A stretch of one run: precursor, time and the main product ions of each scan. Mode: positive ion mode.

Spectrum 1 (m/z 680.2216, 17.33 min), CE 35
{(232.9000 5) (255.0068 9) (263.1019 18) (273.0088 9) (281.0305 8) (299.1101 13) (306.8631 11) (339.0916 23) (360.3497 5) (364.9401 100) (389.9156 8) (422.4323 6) (472.9353 42) (499.8448 11) (530.2546 26) (645.1445 14) (661.8829 5) (662.6177 72)}

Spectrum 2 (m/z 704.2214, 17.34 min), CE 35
{(200.9230 4) (218.9970 46) (251.1749 9) (260.8955 5) (286.9631 22) (301.1483 5) (310.9294 6) (329.1730 14) (347.1517 4) (364.4298 6) (365.0801 100) (414.9443 6) (450.8685 33) (514.1978 6) (520.9156 21) (533.3384 7) (537.0840 5) (538.6831 6)}

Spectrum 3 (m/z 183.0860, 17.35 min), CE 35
{(85.9927 33) (111.9385 5) (125.0485 10) (130.0359 6) (138.1227 5) (139.9552 8) (142.0178 6) (142.8628 17) (148.0250 44) (155.9976 6) (161.1022 5) (165.9933 100) (166.9216 4) (174.8989 4)}

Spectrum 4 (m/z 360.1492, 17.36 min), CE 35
{(179.9331 7) (184.8636 5) (199.2395 7) (211.1942 19) (212.9817 5) (244.9940 9) (254.7347 7) (259.2611 14) (270.8439 15) (273.2178 10) (278.2144 6) (289.9863 17) (307.7654 14) (316.0494 6) (317.1153 10) (325.7123 100) (343.2420 69) (343.9031 92)}

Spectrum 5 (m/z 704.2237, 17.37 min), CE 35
{(219.0264 64) (251.3165 6) (286.9792 45) (303.1354 7) (319.1065 5) (347.1215 13) (363.2315 6) (364.9264 100) (397.1683 9) (415.0189 6) (450.8576 10) (510.3699 10) (521.0671 52) (539.1049 8) (555.8174 4) (615.0072 5) (651.0036 16) (686.6453 14)}

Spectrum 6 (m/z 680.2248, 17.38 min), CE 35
{(255.0111 38) (281.0987 14) (298.8977 47) (307.0117 24) (313.2633 79) (322.8195 22) (377.0196 12) (407.0583 12) (471.0381 39) (473.0538 12) (479.2022 28) (488.0751 11) (496.3672 11) (498.0376 37) (512.1188 16) (513.1254 14) (530.8455 23) (662.5322 100)}

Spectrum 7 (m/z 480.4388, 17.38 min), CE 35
{(230.1504 31) (245.7827 17) (256.2004 41) (266.0662 20) (271.0858 20) (305.2500 37) (318.0067 29) (346.1071 46) (367.2855 20) (376.0401 59) (377.0433 13) (381.2975 14) (434.0891 40) (435.4181 13) (437.1885 14) (444.2358 17) (462.1528 100) (463.1170 79)}

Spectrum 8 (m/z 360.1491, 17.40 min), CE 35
{(106.8924 4) (145.8320 3) (199.1632 17) (244.8508 4) (270.9257 6) (273.0297 14) (285.1669 3) (294.2474 5) (299.3613 5) (301.0327 3) (302.0968 4) (307.0221 5) (308.2855 5) (317.0568 17) (320.0540 5) (329.0953 6) (343.0086 100) (343.9547 83)}

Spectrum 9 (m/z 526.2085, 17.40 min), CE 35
{(267.1624 19) (324.3620 18) (331.1355 50) (364.0031 47) (365.2799 100) (373.8636 12) (380.3664 14) (392.0784 68) (394.3988 18) (397.2187 70) (419.9317 41) (427.9966 22) (433.1167 31) (465.9122 15)}

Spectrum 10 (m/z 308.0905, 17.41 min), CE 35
{(161.9282 23) (178.9164 100) (233.0653 17) (290.0770 9)}

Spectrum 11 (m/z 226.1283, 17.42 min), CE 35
{(162.9079 8) (180.0744 5) (190.1849 4) (190.9502 25) (207.9772 67) (208.8535 100)}

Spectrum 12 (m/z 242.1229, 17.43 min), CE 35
{(79.9149 5) (83.9895 23) (84.9500 9) (128.1072 26) (129.0758 5) (143.9647 6) (154.0325 8) (171.0833 5) (171.8752 6) (183.0247 36) (196.0838 100) (197.1091 45) (198.0534 7) (200.1625 9) (207.2101 5) (214.1911 11) (224.0251 77) (224.9135 56)}

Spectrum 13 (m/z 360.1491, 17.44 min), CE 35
{(153.0052 5) (180.0229 10) (181.1185 6) (193.0386 6) (199.0207 10) (211.0852 15) (244.2951 7) (270.9368 21) (273.2985 15) (277.7679 7) (289.9880 21) (299.0984 6) (315.1142 24) (316.9556 24) (325.0530 33) (325.9016 75) (343.1994 74) (344.0511 100)}

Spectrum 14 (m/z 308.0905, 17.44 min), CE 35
{(161.9587 25) (178.9612 100) (233.0175 19) (290.0833 9)}

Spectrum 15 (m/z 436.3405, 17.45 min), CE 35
{(390.9515 100) (418.0613 7) (419.2717 4)}

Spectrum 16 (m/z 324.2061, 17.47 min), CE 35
{(212.0360 3) (268.1322 100)}

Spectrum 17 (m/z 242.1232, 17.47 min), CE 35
{(83.9438 23) (97.9791 6) (127.9754 30) (129.1317 4) (143.9645 22) (168.0218 4) (171.1611 4) (174.0560 4) (177.0992 6) (183.0262 38) (189.0026 4) (196.0457 100) (197.0481 48) (198.0517 4) (201.0853 3) (214.1565 8) (224.0236 74) (225.0635 38)}

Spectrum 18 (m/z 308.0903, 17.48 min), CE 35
{(161.9860 28) (179.0022 100) (233.0989 16) (290.0621 10)}

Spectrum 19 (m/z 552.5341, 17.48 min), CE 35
{(279.8823 37) (313.2799 40) (331.3383 34) (338.2818 28) (360.2357 26) (362.2767 31) (369.2472 29) (372.1171 32) (376.0275 100) (390.1651 28) (405.7369 46) (417.7149 94) (444.1048 54) (450.7552 42) (492.0991 25) (534.2668 37) (535.1750 80) (537.0096 32)}

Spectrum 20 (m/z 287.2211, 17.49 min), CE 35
{(123.9182 99) (124.9337 85) (159.0085 16) (174.9747 43) (177.0432 26) (189.1443 15) (191.1382 12) (203.1291 100) (211.0407 19) (222.9956 40) (225.0312 60) (226.9138 47) (240.9115 44) (242.1043 25) (243.2320 35) (251.1631 23) (259.0324 32) (278.1116 27)}

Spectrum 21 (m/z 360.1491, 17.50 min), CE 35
{(144.8927 4) (162.8638 6) (180.0649 5) (197.9346 11) (258.9711 3) (276.7570 3) (289.0175 16) (299.2802 6) (306.7161 9) (324.3018 28) (325.0133 86) (342.8554 100)}

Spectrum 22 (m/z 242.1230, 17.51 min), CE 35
{(84.0010 26) (85.0370 8) (109.9233 5) (111.0775 4) (126.0690 5) (128.1330 38) (129.0601 7) (144.1144 25) (153.9626 5) (171.0467 4) (177.0282 11) (181.0303 5) (183.0413 43) (196.0265 100) (197.0638 38) (214.0354 11) (223.9538 81) (224.9913 52)}

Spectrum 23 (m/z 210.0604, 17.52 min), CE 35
{(174.9227 5) (192.8352 100)}

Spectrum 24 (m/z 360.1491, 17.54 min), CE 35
{(127.0462 4) (162.9085 5) (179.9561 6) (197.9971 10) (288.8777 15) (306.8598 11) (314.3552 4) (323.9044 15) (324.8879 96) (342.7289 100)}

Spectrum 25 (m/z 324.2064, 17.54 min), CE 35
{(268.1294 100)}

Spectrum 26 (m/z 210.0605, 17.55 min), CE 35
{(175.0187 6) (193.0366 100)}

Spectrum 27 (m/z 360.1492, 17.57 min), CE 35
{(126.8643 7) (179.9614 5) (198.0178 11) (276.7763 6) (289.0600 5) (306.3749 9) (307.1072 4) (313.3658 4) (324.3022 37) (324.9135 100) (342.8072 94)}

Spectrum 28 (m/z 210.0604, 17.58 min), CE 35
{(174.9216 5) (192.9170 100)}

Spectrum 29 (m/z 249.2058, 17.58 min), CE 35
{(100.8952 3) (114.9363 27) (116.9532 9) (172.9930 100) (174.8697 8) (203.0387 8) (230.9748 36) (232.0064 5)}

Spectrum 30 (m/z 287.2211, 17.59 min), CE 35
{(124.0354 48) (124.9110 62) (145.0438 26) (161.0111 16) (171.0418 14) (174.8760 21) (176.8994 13) (186.9655 23) (197.1454 16) (199.1516 21) (203.0267 77) (220.1689 18) (222.8964 39) (224.9253 42) (227.1596 14) (241.0800 21) (269.2128 100) (270.1969 29)}

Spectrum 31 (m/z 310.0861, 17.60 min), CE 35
{(163.9213 26) (181.0423 100) (235.0814 16) (292.1494 6)}

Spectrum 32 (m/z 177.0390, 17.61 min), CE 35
{(94.9364 6) (128.9822 6) (140.9199 100) (158.8868 5)}

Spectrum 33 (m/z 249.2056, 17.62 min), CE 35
{(100.9147 5) (115.0608 34) (116.9118 13) (133.1436 3) (143.9621 4) (172.9421 100) (174.8364 9) (189.0833 3) (203.0111 6) (204.0285 5) (231.0015 36) (231.9211 4)}

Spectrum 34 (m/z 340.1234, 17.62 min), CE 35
{(156.9718 6) (170.9301 8) (174.9671 46) (189.0134 20) (287.0375 9) (305.0724 6) (322.0681 100) (323.1851 3)}

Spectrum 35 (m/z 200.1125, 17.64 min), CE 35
{(83.0755 4) (97.1118 5) (98.1135 4) (100.0028 3) (112.0233 4) (113.9661 4) (121.9971 9) (140.0170 12) (152.1840 9) (153.9532 11) (155.9639 4) (158.1114 9) (159.0699 7) (164.0435 8) (172.0801 4) (172.9785 4) (181.9520 93) (183.0245 100)}

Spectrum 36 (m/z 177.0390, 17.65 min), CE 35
{(94.9688 5) (129.0118 7) (140.9377 100) (158.8852 5)}

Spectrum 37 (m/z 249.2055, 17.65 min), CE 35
{(115.0597 28) (116.8438 13) (173.0336 100) (174.9188 9) (193.1342 3) (203.0295 3) (204.0825 4) (231.0014 29)}

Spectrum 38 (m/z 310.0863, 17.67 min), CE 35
{(164.0748 24) (180.9683 100) (234.9859 16) (292.1006 6)}

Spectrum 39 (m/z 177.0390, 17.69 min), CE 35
{(94.8638 5) (128.9591 7) (140.8820 100) (158.8692 5)}

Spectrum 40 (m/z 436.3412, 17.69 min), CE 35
{(232.2520 5) (233.1615 4) (274.0673 5) (307.0793 12) (390.9297 100) (391.9480 3) (418.1919 8)}

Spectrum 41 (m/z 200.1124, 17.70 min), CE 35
{(80.9292 8) (82.0430 3) (84.0118 5) (98.0849 4) (98.9786 3) (107.9800 4) (112.0904 5) (115.8583 4) (126.0639 5) (140.0073 7) (152.1224 4) (154.0314 13) (155.8681 7) (163.9914 8) (170.0326 6) (172.0309 12) (181.9500 100) (182.9981 80)}

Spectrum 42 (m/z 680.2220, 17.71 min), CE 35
{(255.1281 33) (268.9235 10) (281.1230 39) (298.7800 75) (307.0542 31) (313.1002 36) (320.6617 10) (338.9838 20) (435.3212 12) (453.1649 13) (454.4961 29) (471.3308 8) (472.8177 16) (488.7619 8) (496.1783 14) (512.6721 13) (662.1970 100) (663.1497 29)}

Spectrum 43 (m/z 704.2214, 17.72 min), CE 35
{(205.2605 9) (218.9630 68) (250.9990 9) (256.7539 9) (287.0869 26) (302.9939 15) (304.9233 16) (329.0214 20) (347.1600 40) (365.0977 100) (421.8811 8) (450.7357 21) (457.2062 9) (520.9196 63) (539.3642 8) (633.1104 30) (650.6663 9) (686.5688 11)}

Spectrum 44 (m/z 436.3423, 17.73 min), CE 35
{(148.9319 3) (278.9044 4) (306.9368 5) (390.9365 100) (418.3978 5)}

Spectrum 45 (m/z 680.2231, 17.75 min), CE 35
{(255.0450 31) (291.2210 10) (299.0437 33) (307.1293 17) (339.2350 15) (364.0638 24) (364.8145 100) (455.0223 8) (472.7141 30) (477.5265 10) (496.7944 33) (497.9158 44) (512.3748 22) (530.9429 14) (582.0499 22) (612.3306 17) (643.8079 11) (662.7551 76)}

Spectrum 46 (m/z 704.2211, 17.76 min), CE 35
{(219.0945 33) (223.2424 8) (287.1465 18) (302.9682 10) (329.0586 10) (335.2784 6) (347.1261 28) (364.9319 100) (393.1465 8) (415.3675 19) (451.1049 15) (474.6981 11) (502.7094 7) (520.5925 8) (521.1932 50) (539.0085 10) (605.6100 10) (650.7698 6)}

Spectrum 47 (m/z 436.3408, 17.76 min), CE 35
{(233.1523 4) (260.7734 5) (307.0571 4) (390.9446 100) (418.1151 9) (419.2691 7)}

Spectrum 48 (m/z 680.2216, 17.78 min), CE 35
{(211.2130 15) (232.9580 23) (280.8944 13) (291.1829 16) (297.9892 12) (299.0197 41) (307.2505 34) (322.8722 12) (347.0614 13) (364.8203 100) (454.1527 15) (504.5073 20) (599.0090 18) (609.0662 13) (621.4748 25) (645.1953 26) (661.8067 21) (662.5605 67)}

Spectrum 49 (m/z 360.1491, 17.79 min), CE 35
{(163.9258 7) (179.8473 7) (211.0141 14) (246.2082 12) (256.9693 6) (271.1182 18) (274.3168 4) (294.1040 9) (300.6820 8) (307.7338 10) (314.8740 7) (317.1650 15) (325.3341 50) (325.9875 68) (329.0645 10) (341.8354 6) (343.0724 100) (343.9110 62)}

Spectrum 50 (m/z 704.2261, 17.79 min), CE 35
{(219.0385 73) (287.0618 61) (303.1514 13) (304.9980 21) (319.3685 14) (322.1355 19) (329.0938 27) (347.0651 24) (362.1998 13) (364.9484 100) (450.8960 31) (475.0155 18) (520.0486 23) (520.8256 35) (536.2194 15) (538.7697 17) (650.0096 28) (668.3193 54)}

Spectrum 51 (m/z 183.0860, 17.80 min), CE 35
{(85.9762 23) (111.9899 6) (124.0565 5) (125.0009 3) (129.9398 8) (138.0539 9) (140.0216 5) (141.9828 12) (142.9391 16) (147.9957 41) (156.0558 15) (166.0254 100)}

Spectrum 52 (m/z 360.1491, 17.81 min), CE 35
{(130.1039 8) (180.7978 7) (185.0298 9) (198.9268 13) (247.0888 10) (270.8615 14) (273.1476 8) (290.0561 22) (307.9305 11) (315.0860 15) (317.1968 14) (319.6733 11) (324.9310 27) (325.9043 100) (330.1461 9) (332.8402 7) (343.1089 92) (343.9283 75)}

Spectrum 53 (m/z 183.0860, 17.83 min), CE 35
{(60.0282 5) (69.9469 3) (86.0146 19) (112.0550 5) (124.9670 9) (130.0819 7) (137.9667 4) (139.9082 8) (142.0429 10) (142.8679 14) (147.9565 43) (156.1194 6) (166.0546 100)}

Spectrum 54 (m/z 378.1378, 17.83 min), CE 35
{(148.9389 3) (180.9905 100) (360.0194 5)}

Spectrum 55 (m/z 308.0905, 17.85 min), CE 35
{(161.9046 26) (178.9716 100) (233.0246 16) (290.1185 6)}

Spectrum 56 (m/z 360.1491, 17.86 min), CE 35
{(133.0977 4) (152.0405 6) (175.0544 4) (181.0459 9) (193.1015 9) (195.0486 5) (199.0733 6) (211.1231 12) (226.9371 4) (289.1108 11) (290.1796 5) (297.1539 6) (307.8515 7) (314.1559 4) (324.8856 15) (326.1448 57) (343.1632 100) (343.9012 75)}

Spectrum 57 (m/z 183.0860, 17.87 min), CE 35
{(85.9042 13) (124.9639 3) (129.9729 9) (137.9971 6) (139.9742 5) (141.9338 4) (142.8902 17) (148.0793 48) (155.9779 12) (165.9658 100) (175.0446 4)}

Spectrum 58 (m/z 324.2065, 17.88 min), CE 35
{(212.0918 3) (268.1524 100)}

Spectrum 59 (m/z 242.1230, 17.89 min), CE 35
{(69.9789 9) (84.0180 37) (84.9906 6) (128.0705 35) (129.1003 7) (144.0759 18) (144.9357 6) (154.1761 10) (176.8318 9) (182.8901 42) (188.9349 7) (196.1718 100) (197.0592 59) (213.1116 11) (214.1566 6) (219.0272 6) (223.9611 84) (225.0381 83)}

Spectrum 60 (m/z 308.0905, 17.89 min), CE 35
{(162.0289 26) (178.9780 100) (233.0295 15) (290.1010 9)}

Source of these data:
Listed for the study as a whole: Petroselinum crispum, blank sample
Mass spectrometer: LTQ-FT (Thermo Fisher Scientific)
Run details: tissue: shoot; treatment: greenhouse grown, 34S labeled; organism: Petroselinum crispum; cultivar: Paramount
Project: LC-MS analysis of parsley
Repository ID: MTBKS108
